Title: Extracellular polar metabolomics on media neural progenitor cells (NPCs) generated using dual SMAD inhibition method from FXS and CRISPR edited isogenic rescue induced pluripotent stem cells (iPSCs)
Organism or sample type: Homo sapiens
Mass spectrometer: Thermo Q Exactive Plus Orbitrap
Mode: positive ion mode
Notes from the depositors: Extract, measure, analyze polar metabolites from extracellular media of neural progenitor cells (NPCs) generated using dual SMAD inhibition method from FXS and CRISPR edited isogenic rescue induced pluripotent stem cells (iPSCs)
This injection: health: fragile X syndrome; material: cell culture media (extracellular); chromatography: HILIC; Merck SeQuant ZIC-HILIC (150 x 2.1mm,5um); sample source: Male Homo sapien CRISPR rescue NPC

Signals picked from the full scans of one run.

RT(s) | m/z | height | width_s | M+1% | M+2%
312 | 121.076 | 1.2e5 | 73 | - | -
312 | 208.133 | 1.1e5 | 47 | - | -
312 | 119.118 | 9.8e4 | 30 | - | -
312 | 116.090 | 8.3e4 | 29 | - | -
312 | 186.076 | 7.7e4 | 21 | - | -
314 | 195.113 | 2.4e5 | 86 | - | -
314 | 183.113 | 1.8e5 | 87 | - | -
314 | 197.128 | 1.5e5 | 34 | - | -
314 | 159.076 | 1.4e5 | 17 | - | -
314 | 192.113 | 1.4e5 | 53 | - | -
314 | 210.123 | 1.3e5 | 63 | - | -
314 | 275.067 | 1.1e5 | 13 | - | -
314 | 180.088 | 1.0e5 | 19 | - | -
314 | 162.077 | 7.8e4 | 30 | - | -
314 | 320.096 | 7.2e4 | 11 | - | -
315 | 253.085 | 4.5e5 | 18 | - | -
315 | 176.066 | 3.0e5 | 9 | - | -
315 | 190.107 | 3.0e5 | 77 | - | -
315 | 217.118 | 2.5e5 | 11 | - | -
315 | 144.113 | 2.3e5 | 40 | - | -
315 | 255.155 | 1.8e5 | 13 | - | -
315 | 193.154 | 1.2e5 | 47 | - | -
315 | 226.118 | 7.5e4 | 19 | - | -
315 | 268.186 | 7.0e4 | 19 | - | -
315 | 236.124 | 6.9e4 | 9 | - | -
317 | 126.066 | 4.8e5 | 13 | - | -
317 | 158.129 | 3.1e5 | 44 | - | -
317 | 255.046 | 2.1e5 | 30 | - | -
317 | 210.079 | 2.1e5 | 7 | - | -
318 | 198.079 | 3.5e5 | 11 | - | -
318 | 283.069 | 3.4e5 | 6 | - | -
318 | 258.108 | 2.8e5 | 9 | - | -
318 | 472.176 | 2.1e5 | 6 | - | -
318 | 302.114 | 1.6e5 | 7 | - | -
318 | 339.373 | 1.5e5 | 44 | - | -
318 | 182.165 | 1.1e5 | 50 | - | -
318 | 162.022 | 1.1e5 | 9 | - | -
318 | 130.050 | 1.0e5 | 17 | - | -
318 | 370.233 | 1.0e5 | 7 | - | -
319 | 168.076 | 4.0e5 | 10 | - | -
319 | 213.123 | 3.8e5 | 89 | - | -
319 | 173.128 | 3.4e5 | 14 | - | -
319 | 144.102 | 3.4e5 | 17 | - | -
319 | 129.139 | 3.0e5 | 21 | - | -
319 | 133.099 | 2.4e5 | 10 | - | -
319 | 312.110 | 2.3e5 | 9 | - | -
319 | 280.121 | 2.3e5 | 7 | - | -
319 | 170.129 | 2.2e5 | 76 | - | -
319 | 185.092 | 2.0e5 | 173 | - | -
319 | 221.092 | 1.9e5 | 13 | - | -
319 | 87.094 | 1.3e5 | 10 | - | -
319 | 200.164 | 1.2e5 | 7 | - | -
319 | 247.106 | 8.9e4 | 26 | - | -
319 | 209.128 | 7.1e4 | 9 | - | -
319 | 142.122 | 6.9e4 | 17 | - | -
321 | 132.106 | 4.5e5 | 14 | - | -
321 | 158.117 | 1.6e5 | 16 | - | -
321 | 98.097 | 1.5e5 | 37 | - | -
321 | 184.108 | 1.4e5 | 27 | - | -
321 | 132.092 | 1.4e5 | 7 | - | -
321 | 184.181 | 1.2e5 | 50 | - | -
322 | 533.124 | 2.9e5 | 6 | - | -
322 | 342.169 | 2.2e5 | 9 | - | -
324 | 976.384 | 3.1e5 | 6 | - | -
325 | 501.182 | 3.7e5 | 10 | - | -
325 | 76.076 | 2.3e5 | 7 | - | -
335 | 105.932 | 4.5e5 | 8 | - | -
338 | 79.589 | 4.6e5 | 17 | - | -
338 | 81.975 | 4.5e5 | 18 | - | -
338 | 70.065 | 4.1e5 | 18 | - | -
343 | 70.065 | 2.5e5 | 8 | - | -
345 | 451.197 | 4.3e5 | 8 | - | -
345 | 92.037 | 3.6e5 | 151 | - | -
346 | 262.128 | 4.7e5 | 13 | - | -
346 | 195.080 | 2.4e5 | 8 | - | -
348 | 168.068 | 4.8e5 | 10 | - | -
348 | 132.081 | 2.4e5 | 11 | - | -
349 | 146.060 | 3.9e5 | 13 | - | -
349 | 102.055 | 3.9e5 | 18 | - | -
349 | 159.092 | 2.9e5 | 11 | - | -
350 | 157.133 | 4.3e5 | 80 | - | -
350 | 164.092 | 3.9e5 | 16 | - | -
350 | 342.169 | 3.0e5 | 13 | - | -
350 | 87.027 | 2.8e5 | 8 | - | -
352 | 615.227 | 2.3e5 | 7 | - | -
352 | 118.065 | 2.1e5 | 18 | - | -
352 | 755.254 | 1.7e5 | 9 | - | -
353 | 285.167 | 4.7e5 | 20 | - | -
353 | 369.216 | 3.9e5 | 21 | - | -
353 | 977.381 | 2.9e5 | 11 | - | -
353 | 315.017 | 2.6e5 | 33 | - | -
353 | 734.777 | 2.2e5 | 6 | - | -
353 | 506.202 | 2.0e5 | 14 | - | -
353 | 537.142 | 1.9e5 | 10 | - | -
353 | 81.920 | 1.8e5 | 9 | - | -
355 | 206.024 | 4.6e5 | 41 | - | -
355 | 436.123 | 3.5e5 | 10 | - | -
355 | 533.124 | 3.2e5 | 13 | 42 | -
355 | 354.078 | 2.3e5 | 14 | - | -
355 | 488.189 | 1.6e5 | 9 | - | -
355 | 108.978 | 1.2e5 | 7 | - | -
356 | 382.211 | 2.8e5 | 14 | - | -
356 | 396.227 | 2.4e5 | 17 | - | -
356 | 374.160 | 2.2e5 | 29 | - | -
356 | 388.253 | 1.4e5 | 74 | - | -
356 | 222.116 | 1.4e5 | 16 | - | -
358 | 235.074 | 3.5e5 | 13 | - | -
358 | 710.274 | 3.3e5 | 11 | - | -
358 | 759.267 | 2.6e5 | 16 | 42 | -
358 | 243.079 | 1.4e5 | 11 | - | -
358 | 453.209 | 9.9e4 | 13 | - | -
358 | 121.040 | 7.3e4 | 10 | - | -
359 | 263.083 | 4.0e5 | 28 | - | -
359 | 109.076 | 3.8e5 | 13 | - | -
359 | 299.174 | 2.1e5 | 11 | - | -
359 | 482.191 | 1.7e5 | 11 | - | -
359 | 222.112 | 1.6e5 | 24 | - | -
359 | 585.287 | 1.4e5 | 19 | - | -
359 | 541.261 | 1.3e5 | 9 | - | -
359 | 105.045 | 1.1e5 | 47 | - | -
359 | 352.164 | 1.0e5 | 21 | - | -
359 | 351.205 | 7.9e4 | 19 | - | -
360 | 521.169 | 1.9e5 | 21 | - | -
360 | 204.087 | 1.1e5 | 44 | - | -
362 | 472.176 | 3.5e5 | 19 | - | -
362 | 172.097 | 9.9e4 | 33 | - | -
362 | 781.247 | 9.8e4 | 10 | - | -
362 | 520.332 | 9.4e4 | 13 | - | -
362 | 190.050 | 8.1e4 | 39 | - | -
362 | 333.168 | 6.4e4 | 16 | - | -
362 | 302.102 | 6.3e4 | 16 | - | -
363 | 251.069 | 1.1e5 | 19 | - | -
363 | 128.082 | 8.1e4 | 10 | - | -
365 | 244.092 | 2.3e5 | 11 | - | -
365 | 232.118 | 1.3e5 | 19 | - | -
365 | 148.087 | 8.2e4 | 10 | - | -
366 | 416.373 | 1.2e5 | 43 | - | -
366 | 504.173 | 1.2e5 | 9 | - | -
367 | 283.069 | 4.1e5 | 29 | - | -
367 | 170.081 | 2.2e5 | 73 | - | -
367 | 138.055 | 2.0e5 | 27 | - | -
367 | 266.074 | 1.8e5 | 11 | - | -
367 | 344.227 | 1.5e5 | 89 | - | -
367 | 169.076 | 1.4e5 | 40 | - | -
367 | 112.076 | 9.0e4 | 40 | - | -
367 | 106.053 | 7.5e4 | 9 | - | -
367 | 220.118 | 6.9e4 | 10 | - | -
367 | 224.139 | 6.4e4 | 10 | - | -
367 | 249.144 | 6.0e4 | 11 | - | -
367 | 143.039 | 5.1e4 | 14 | - | -
369 | 210.133 | 7.1e4 | 17 | - | -
370 | 148.097 | 4.3e5 | 126 | - | -
370 | 155.118 | 2.8e5 | 78 | - | -
370 | 199.086 | 1.4e5 | 40 | - | -
370 | 208.108 | 9.8e4 | 26 | - | -
370 | 162.076 | 8.7e4 | 19 | - | -
370 | 169.133 | 7.5e4 | 33 | - | -
370 | 150.112 | 7.1e4 | 13 | - | -
370 | 147.076 | 7.0e4 | 23 | - | -
370 | 122.077 | 7.0e4 | 13 | - | -
370 | 202.155 | 6.7e4 | 26 | - | -
370 | 103.087 | 5.6e4 | 16 | - | -
372 | 150.077 | 3.9e5 | 36 | - | -
372 | 146.980 | 3.4e5 | 51 | - | -
372 | 128.954 | 1.2e5 | 27 | - | -
372 | 173.092 | 9.7e4 | 43 | - | -
372 | 72.045 | 9.1e4 | 46 | - | -
372 | 269.100 | 8.5e4 | 40 | - | -
372 | 116.143 | 7.8e4 | 30 | - | -
372 | 71.061 | 7.0e4 | 10 | - | -
372 | 543.149 | 6.8e4 | 16 | - | -
372 | 122.096 | 6.5e4 | 26 | - | -
373 | 126.074 | 1.8e5 | 77 | - | -
373 | 261.144 | 9.7e4 | 16 | - | -
373 | 194.048 | 8.4e4 | 19 | - | -
373 | 157.170 | 7.4e4 | 36 | - | -
373 | 178.072 | 7.4e4 | 17 | - | -
375 | 124.041 | 9.7e4 | 43 | - | -
375 | 494.157 | 7.8e4 | 13 | - | -
375 | 128.143 | 7.0e4 | 19 | - | -
376 | 152.057 | 1.3e5 | 23 | - | -
376 | 409.183 | 9.0e4 | 26 | - | -
376 | 117.139 | 7.8e4 | 10 | - | -
376 | 541.261 | 7.8e4 | 13 | - | -
378 | 113.071 | 3.9e5 | 116 | - | -
378 | 146.137 | 8.2e4 | 34 | - | -
378 | 141.051 | 7.4e4 | 24 | - | -
378 | 161.096 | 6.7e4 | 29 | - | -
378 | 161.092 | 6.7e4 | 7 | - | -
378 | 181.133 | 6.4e4 | 13 | - | -
378 | 88.079 | 6.4e4 | 7 | - | -
378 | 114.078 | 6.0e4 | 10 | - | -
378 | 87.044 | 5.5e4 | 11 | - | -
379 | 202.180 | 3.4e5 | 137 | - | -
379 | 129.139 | 2.4e5 | 79 | - | -
379 | 183.092 | 1.9e5 | 33 | - | -
379 | 283.175 | 1.9e5 | 60 | - | -
379 | 165.113 | 1.6e5 | 96 | - | -
379 | 279.093 | 1.5e5 | 73 | - | -
379 | 108.068 | 1.2e5 | 24 | - | -
379 | 142.050 | 1.1e5 | 39 | - | -
379 | 112.095 | 1.0e5 | 33 | - | -
379 | 212.104 | 1.0e5 | 27 | - | -
379 | 222.123 | 9.7e4 | 40 | - | -
379 | 197.092 | 8.9e4 | 36 | - | -
379 | 284.125 | 7.9e4 | 11 | - | -
379 | 149.082 | 6.8e4 | 24 | - | -
380 | 192.087 | 1.6e5 | 16 | - | -
380 | 171.076 | 7.2e4 | 37 | - | -
380 | 253.147 | 6.9e4 | 17 | - | -
380 | 220.040 | 6.8e4 | 27 | - | -
380 | 214.126 | 6.1e4 | 20 | - | -
380 | 629.313 | 6.0e4 | 10 | - | -
382 | 127.050 | 2.4e5 | 16 | - | -
382 | 121.032 | 1.9e5 | 13 | - | -
382 | 103.123 | 8.6e4 | 40 | - | -
382 | 122.086 | 7.7e4 | 20 | - | -
382 | 163.144 | 5.9e4 | 20 | - | -
383 | 170.092 | 3.6e5 | 16 | - | -
383 | 432.092 | 2.7e5 | 13 | - | -
383 | 130.106 | 1.6e5 | 33 | - | -
383 | 118.098 | 1.3e5 | 17 | - | -
383 | 212.105 | 1.2e5 | 39 | - | -
383 | 152.082 | 1.1e5 | 44 | - | -
383 | 116.118 | 1.1e5 | 17 | - | -
383 | 320.143 | 9.8e4 | 11 | - | -
383 | 170.064 | 9.6e4 | 16 | - | -
383 | 246.181 | 9.5e4 | 7 | - | -
383 | 251.096 | 9.2e4 | 31 | - | -
383 | 223.108 | 9.2e4 | 29 | - | -
383 | 248.169 | 8.7e4 | 16 | - | -
383 | 157.045 | 7.0e4 | 11 | - | -
383 | 154.053 | 7.0e4 | 36 | - | -
383 | 270.217 | 6.6e4 | 11 | - | -
383 | 147.149 | 6.5e4 | 29 | - | -
383 | 160.116 | 6.2e4 | 10 | - | -
385 | 118.090 | 4.2e5 | 20 | - | -
385 | 133.097 | 2.4e5 | 116 | - | -
385 | 314.138 | 2.3e5 | 11 | - | -
385 | 198.123 | 2.2e5 | 27 | - | -
385 | 298.161 | 2.1e5 | 11 | - | -
385 | 279.159 | 1.3e5 | 44 | - | -
385 | 221.092 | 1.1e5 | 27 | - | -
385 | 278.247 | 9.4e4 | 47 | - | -
385 | 112.100 | 7.8e4 | 14 | - | -
385 | 292.186 | 7.2e4 | 13 | - | -
385 | 221.074 | 6.9e4 | 9 | - | -
386 | 162.050 | 4.8e5 | 16 | - | -
386 | 81.045 | 3.7e5 | 84 | - | -
386 | 278.123 | 2.4e5 | 13 | - | -
386 | 238.086 | 2.1e5 | 13 | - | -
386 | 196.064 | 1.9e5 | 17 | - | -
386 | 222.116 | 1.8e5 | 14 | - | -
386 | 178.107 | 1.6e5 | 14 | - | -
386 | 336.120 | 1.4e5 | 9 | - | -
386 | 374.213 | 1.3e5 | 10 | - | -
386 | 131.081 | 9.8e4 | 43 | - | -
386 | 148.087 | 9.4e4 | 24 | - | -
386 | 127.058 | 9.3e4 | 44 | - | -
386 | 147.091 | 8.5e4 | 10 | - | -
386 | 301.111 | 7.9e4 | 11 | - | -
386 | 88.095 | 7.6e4 | 29 | - | -
388 | 144.113 | 4.8e5 | 40 | - | -
388 | 247.166 | 4.3e5 | 120 | - | -
388 | 190.144 | 3.7e5 | 17 | - | -
388 | 96.081 | 3.6e5 | 44 | - | -
388 | 198.079 | 2.3e5 | 46 | - | -
388 | 141.066 | 2.2e5 | 50 | - | -
388 | 73.078 | 1.6e5 | 13 | - | -
388 | 354.078 | 1.6e5 | 19 | - | -
388 | 155.154 | 1.6e5 | 44 | - | -
388 | 189.159 | 1.4e5 | 51 | - | -
388 | 316.189 | 1.4e5 | 70 | - | -
388 | 209.092 | 1.3e5 | 117 | - | -
388 | 212.084 | 1.3e5 | 31 | - | -
388 | 219.080 | 1.1e5 | 36 | - | -
388 | 132.065 | 9.8e4 | 40 | - | -
388 | 150.112 | 9.5e4 | 19 | - | -
388 | 476.306 | 8.9e4 | 17 | - | -
388 | 453.209 | 8.6e4 | 23 | - | -
388 | 220.133 | 8.5e4 | 20 | - | -
388 | 383.217 | 7.2e4 | 20 | - | -
388 | 198.087 | 6.2e4 | 17 | - | -
389 | 223.074 | 2.3e5 | 16 | - | -
389 | 226.107 | 2.1e5 | 14 | - | -
389 | 193.133 | 1.3e5 | 97 | - | -
389 | 356.184 | 1.1e5 | 9 | - | -
389 | 196.144 | 1.1e5 | 29 | - | -
389 | 260.112 | 1.0e5 | 11 | - | -
389 | 128.126 | 9.9e4 | 13 | - | -
389 | 190.097 | 9.8e4 | 31 | - | -
389 | 162.076 | 8.2e4 | 20 | - | -
389 | 178.097 | 7.1e4 | 29 | - | -
390 | 169.097 | 2.9e5 | 121 | - | -
390 | 140.082 | 2.4e5 | 93 | - | -
390 | 72.084 | 2.1e5 | 7 | - | -
390 | 130.097 | 1.6e5 | 30 | - | -
390 | 99.056 | 1.3e5 | 49 | - | -
390 | 160.108 | 1.2e5 | 13 | - | -
390 | 182.117 | 1.1e5 | 13 | - | -
390 | 187.144 | 1.1e5 | 36 | - | -
390 | 229.118 | 1.0e5 | 40 | - | -
390 | 140.126 | 8.6e4 | 31 | - | -
390 | 248.058 | 8.4e4 | 11 | - | -
390 | 172.144 | 8.0e4 | 9 | - | -
390 | 215.094 | 7.6e4 | 13 | - | -
390 | 176.139 | 6.4e4 | 10 | - | -
390 | 128.107 | 5.5e4 | 13 | - | -
392 | 214.099 | 1.5e5 | 49 | - | -
392 | 188.092 | 1.3e5 | 20 | - | -
392 | 118.100 | 1.1e5 | 11 | - | -
392 | 333.168 | 9.6e4 | 16 | - | -
392 | 239.248 | 8.2e4 | 30 | - | -
392 | 228.134 | 8.0e4 | 39 | - | -
392 | 196.108 | 7.0e4 | 9 | - | -
395 | 117.067 | 3.9e5 | 6 | - | -
395 | 155.081 | 2.3e5 | 126 | - | -
395 | 175.086 | 9.4e4 | 60 | - | -
396 | 116.062 | 3.5e5 | 17 | - | -
396 | 339.373 | 2.0e5 | 73 | - | -
396 | 136.087 | 1.8e5 | 36 | - | -
396 | 124.076 | 1.4e5 | 19 | - | -
396 | 223.107 | 1.1e5 | 27 | - | -
396 | 105.111 | 1.0e5 | 33 | - | -
396 | 179.081 | 8.7e4 | 43 | - | -
398 | 71.061 | 1.2e5 | 19 | - | -
398 | 200.058 | 9.4e4 | 24 | - | -
399 | 160.034 | 4.4e5 | 16 | - | -
399 | 88.112 | 3.5e5 | 181 | - | -
399 | 125.090 | 2.3e5 | 123 | - | -
399 | 167.093 | 1.2e5 | 46 | - | -
399 | 96.064 | 9.9e4 | 11 | - | -
399 | 91.095 | 8.1e4 | 11 | - | -
399 | 365.207 | 7.3e4 | 34 | - | -
399 | 185.165 | 7.2e4 | 17 | - | -
400 | 116.031 | 4.7e5 | 16 | - | -
400 | 116.080 | 3.9e5 | 9 | - | -
400 | 283.132 | 2.8e5 | 17 | - | -
400 | 130.086 | 2.6e5 | 94 | - | -
400 | 98.097 | 2.2e5 | 130 | - | -
400 | 150.091 | 1.4e5 | 24 | - | -
400 | 157.045 | 1.3e5 | 14 | - | -
400 | 209.149 | 1.0e5 | 53 | - | -
402 | 180.102 | 4.8e5 | 19 | - | -
402 | 140.068 | 4.3e5 | 16 | - | -
402 | 138.053 | 2.8e5 | 14 | - | -
402 | 182.092 | 2.7e5 | 23 | - | -
402 | 198.112 | 2.3e5 | 19 | - | -
402 | 365.105 | 2.2e5 | 17 | - | -
402 | 368.166 | 2.2e5 | 10 | - | -
402 | 71.062 | 1.8e5 | 7 | - | -
402 | 237.196 | 1.6e5 | 20 | - | -
402 | 208.133 | 1.4e5 | 39 | - | -
402 | 247.106 | 1.3e5 | 66 | - | -
402 | 159.076 | 1.2e5 | 67 | - | -
402 | 384.143 | 1.1e5 | 10 | - | -
402 | 140.070 | 1.1e5 | 96 | - | -
402 | 200.139 | 9.8e4 | 20 | - | -
402 | 257.147 | 8.0e4 | 30 | - | -
403 | 194.048 | 4.3e5 | 13 | - | -
403 | 344.133 | 3.3e5 | 16 | - | -
403 | 366.115 | 1.6e5 | 14 | - | -
403 | 158.117 | 1.2e5 | 59 | - | -
403 | 160.181 | 1.2e5 | 19 | - | -
403 | 203.223 | 1.0e5 | 11 | - | -
405 | 189.123 | 3.9e5 | 19 | - | -
405 | 327.158 | 3.2e5 | 16 | - | -
405 | 98.060 | 2.5e5 | 20 | - | -
405 | 128.090 | 1.9e5 | 17 | - | -
405 | 191.186 | 1.7e5 | 43 | - | -
405 | 232.040 | 1.7e5 | 53 | - | -
405 | 434.177 | 1.5e5 | 10 | - | -
405 | 138.091 | 1.5e5 | 23 | - | -
405 | 264.191 | 1.3e5 | 30 | - | -
405 | 450.154 | 1.3e5 | 9 | - | -
405 | 206.128 | 1.3e5 | 61 | - | -
405 | 158.040 | 1.2e5 | 21 | - | -
405 | 160.097 | 1.2e5 | 94 | - | -
405 | 94.065 | 1.2e5 | 64 | - | -
405 | 82.066 | 1.0e5 | 29 | - | -
405 | 218.128 | 1.0e5 | 44 | - | -
405 | 224.091 | 9.4e4 | 21 | - | -
405 | 246.095 | 9.1e4 | 9 | - | -
405 | 160.076 | 8.5e4 | 16 | - | -
405 | 261.121 | 7.9e4 | 10 | - | -
406 | 255.155 | 3.0e5 | 40 | - | -
406 | 79.042 | 1.9e5 | 34 | - | -
406 | 268.186 | 1.7e5 | 21 | - | -
406 | 126.091 | 1.7e5 | 21 | - | -
406 | 280.186 | 1.5e5 | 24 | - | -
406 | 185.128 | 1.3e5 | 81 | - | -
406 | 216.084 | 1.3e5 | 17 | - | -
406 | 169.133 | 1.0e5 | 20 | - | -
406 | 224.112 | 1.0e5 | 19 | - | -
408 | 225.144 | 2.0e5 | 37 | - | -
408 | 204.063 | 2.0e5 | 10 | - | -
408 | 261.030 | 1.8e5 | 51 | - | -
408 | 142.086 | 1.6e5 | 34 | - | -
408 | 103.055 | 1.4e5 | 11 | - | -
408 | 70.063 | 1.2e5 | 9 | - | -
